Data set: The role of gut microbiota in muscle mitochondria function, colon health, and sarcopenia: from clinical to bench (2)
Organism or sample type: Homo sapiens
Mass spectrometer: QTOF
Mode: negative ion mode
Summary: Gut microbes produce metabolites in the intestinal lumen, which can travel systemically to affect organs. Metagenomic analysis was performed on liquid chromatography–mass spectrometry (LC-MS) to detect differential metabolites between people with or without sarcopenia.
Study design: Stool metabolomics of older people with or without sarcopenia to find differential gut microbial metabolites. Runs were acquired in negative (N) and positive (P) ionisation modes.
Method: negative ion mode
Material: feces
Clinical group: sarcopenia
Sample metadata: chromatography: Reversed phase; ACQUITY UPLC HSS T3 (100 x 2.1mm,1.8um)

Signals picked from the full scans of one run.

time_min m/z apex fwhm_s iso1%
4.33 246.075 9.7e2 7 -
4.33 194.928 9.2e2 37 -
4.33 120.075 6.2e2 2 -
4.33 247.073 4.0e2 2 -
4.36 193.050 5.2e2 2 -
4.36 257.130 4.3e2 6 -
4.37 359.112 5.9e2 4 -
4.37 422.108 4.2e2 3 -
4.37 303.134 9.1e2 5 -
4.37 203.886 2.7e2 5 -
4.38 335.161 1.5e3 3 -
4.38 259.145 9.9e2 3 -
4.38 413.136 7.4e2 3 -
4.38 440.155 6.8e2 3 -
4.39 361.129 8.9e2 3 -
4.39 111.082 7.5e2 3 -
4.40 291.127 6.6e2 6 -
4.40 145.087 4.1e2 3 -
4.40 281.952 3.9e2 2 -
4.40 377.080 3.5e2 3 -
4.40 78.959 2.5e2 6 -
4.41 280.986 1.3e3 3 -
4.41 248.979 1.1e3 3 -
4.41 439.831 1.1e3 3 -
4.41 323.975 9.1e2 4 -
4.41 441.828 8.7e2 3 -
4.41 277.970 5.8e2 4 -
4.41 90.035 5.2e2 2 -
4.41 447.203 4.9e2 5 -
4.41 292.963 4.4e2 2 -
4.41 387.108 4.0e2 2 -
4.41 209.080 3.9e2 2 -
4.41 349.935 3.0e2 2 -
4.42 195.066 1.6e3 3 -
4.42 245.139 1.1e3 3 -
4.42 125.097 7.9e2 3 -
4.42 232.984 5.8e2 3 -
4.42 391.139 4.4e2 3 -
4.42 273.169 4.1e2 7 -
4.42 151.077 3.8e2 2 -
4.42 319.978 3.7e2 2 -
4.42 443.824 3.6e2 2 -
4.44 1036.991 2.9e2 13 -
4.45 158.847 3.8e2 16 -
4.46 487.236 1.6e3 3 38
4.46 194.956 3.5e2 4 -
4.47 192.958 7.8e2 30 -
4.47 233.139 3.9e2 21 -
4.47 210.950 3.6e2 6 -
4.47 262.070 1.1e3 6 -
4.47 220.846 5.4e2 45 -
4.47 381.190 4.7e2 3 -
4.48 280.124 6.7e2 3 -
4.48 146.058 6.2e2 2 -
4.48 198.907 5.5e2 29 -
4.48 285.964 4.2e2 21 -
4.48 165.913 3.6e2 7 -
4.48 605.296 3.0e2 8 -
4.49 220.115 9.3e2 3 -
4.49 141.017 7.1e2 29 -
4.49 217.851 4.2e2 38 -
4.49 256.822 3.8e2 43 -
4.49 229.108 3.1e2 2 -
4.49 245.895 2.7e2 7 -
4.50 229.144 5.5e2 56 -
4.50 197.903 5.1e2 44 -
4.50 201.113 3.2e2 15 -
4.51 121.029 1.7e3 4 -
4.51 144.045 1.3e3 3 -
4.51 349.175 4.5e2 3 -
4.52 343.212 5.9e2 25 -
4.52 203.886 3.7e2 5 -
4.52 983.990 3.5e2 9 -
4.52 168.888 3.1e2 5 -
4.52 201.025 3.0e2 6 -
4.52 446.192 4.6e2 5 -
4.52 187.862 3.5e2 7 -
4.52 119.037 3.5e2 6 -
4.52 514.891 2.8e2 4 -
4.53 379.140 4.3e2 2 -
4.54 484.027 9.0e2 2 -
4.54 401.193 6.2e2 3 -
4.54 301.201 3.9e2 2 -
4.55 355.168 1.6e3 3 -
4.55 404.168 6.1e2 3 -
4.55 377.149 6.0e2 3 -
4.55 439.140 5.8e2 3 -
4.55 387.107 5.0e2 3 -
4.55 357.164 4.9e2 3 -
4.55 540.042 4.2e2 2 -
4.55 254.949 2.8e2 11 -
4.56 415.179 5.6e2 4 -
4.57 225.927 1.1e3 35 -
4.57 347.160 4.7e2 5 -
4.58 637.285 3.8e2 10 -
4.58 268.953 2.7e2 4 -
4.59 217.048 1.5e3 5 -
4.59 357.894 3.9e2 4 -
4.60 254.994 9.4e2 4 -
4.60 277.920 7.9e2 5 -
4.60 355.896 6.0e2 5 -
4.60 395.961 4.5e2 3 -
4.60 377.996 3.8e2 2 -
4.61 369.065 1.3e3 3 21
4.61 193.004 1.2e3 4 -
4.61 372.039 1.0e3 3 -
4.61 445.096 9.6e2 2 -
4.61 352.175 7.0e2 3 -
4.61 299.881 6.7e2 4 -
4.61 298.983 5.3e2 4 -
4.61 271.019 5.3e2 2 -
4.61 271.964 5.2e2 3 -
4.61 347.243 5.2e2 7 -
4.61 195.000 4.3e2 3 -
4.61 268.989 4.2e2 4 -
4.62 259.816 1.6e3 38 -
4.62 245.139 1.3e3 3 -
4.62 296.008 1.2e3 4 -
4.62 353.127 8.1e2 3 -
4.62 279.917 5.8e2 5 -
4.62 305.150 4.0e2 6 -
4.62 415.117 3.9e2 2 -
4.62 319.929 3.4e2 4 -
4.62 353.088 3.4e2 2 -
4.62 289.159 2.9e2 2 -
4.62 293.034 1.0e3 5 -
4.62 113.989 3.2e2 6 -
4.62 382.160 2.9e2 3 -
4.63 428.191 1.7e3 3 -
4.63 365.196 1.6e3 3 32
4.63 401.173 1.0e3 3 -
4.63 466.290 4.1e2 6 -
4.63 487.235 4.0e2 2 -
4.63 301.964 3.1e2 4 -
4.64 399.184 1.7e3 3 26
4.65 431.208 4.5e2 2 -
4.65 198.907 4.3e2 4 -
4.66 113.097 6.4e2 34 -
4.67 209.949 1.4e3 17 -
4.67 389.091 4.5e2 4 -
4.67 253.827 3.4e2 4 -
4.67 122.894 2.6e2 3 -
4.67 194.927 7.7e2 5 -
4.67 223.841 6.9e2 26 -
4.67 144.045 6.4e2 2 -
4.67 130.066 6.3e2 2 -
4.67 283.967 6.1e2 23 -
4.67 258.819 4.5e2 35 -
4.67 201.889 4.1e2 2 -
4.67 345.227 3.8e2 3 -
4.67 330.155 3.6e2 2 -
4.67 386.161 3.5e2 3 -
4.68 155.107 1.3e3 4 -
4.68 257.130 7.5e2 6 -
4.68 174.056 3.9e2 2 -
4.68 170.885 3.0e2 4 -
4.68 1036.992 2.9e2 11 -
4.69 521.322 1.2e3 3 -
4.69 257.166 7.9e2 3 -
4.69 297.097 7.6e2 2 -
4.69 486.251 6.1e2 3 -
4.70 355.143 5.1e2 6 -
4.70 315.134 4.6e2 2 -
4.70 193.050 3.3e2 3 -
4.70 382.160 3.3e2 2 -
4.71 514.892 3.6e2 17 -
4.72 690.245 8.7e2 8 -
4.72 461.191 5.6e2 5 -
4.72 663.226 3.0e2 7 -
4.72 406.206 2.7e2 3 -
4.72 674.278 1.4e3 8 45
4.72 239.129 4.1e2 2 -
4.72 319.128 3.2e2 2 -
4.72 668.291 2.9e2 3 -
4.72 289.156 2.6e2 5 -
4.73 243.124 1.6e3 3 -
4.73 727.373 1.6e3 7 36
4.73 605.296 1.0e3 5 -
4.73 611.283 9.8e2 8 38
4.73 709.250 8.4e2 9 -
4.73 648.262 3.4e2 4 -
4.74 907.458 1.7e3 2 58
4.74 535.337 1.4e3 3 -
4.74 587.285 4.6e2 9 -
4.74 689.227 4.1e2 4 -
4.75 353.127 6.8e2 3 -
4.75 1035.497 6.8e2 2 -
4.75 334.141 5.4e2 7 -
4.75 249.978 5.1e2 28 -
4.75 686.301 4.6e2 4 -
4.75 484.207 4.4e2 4 -
4.75 415.117 3.5e2 3 -
4.76 413.239 1.1e3 2 -
4.76 647.259 7.9e2 9 -
4.76 732.207 3.3e2 5 -
4.76 725.217 3.3e2 7 -
4.76 649.257 3.2e2 6 -
4.78 295.609 1.1e3 5 37
4.78 713.285 7.6e2 3 -
4.78 710.253 3.8e2 6 -
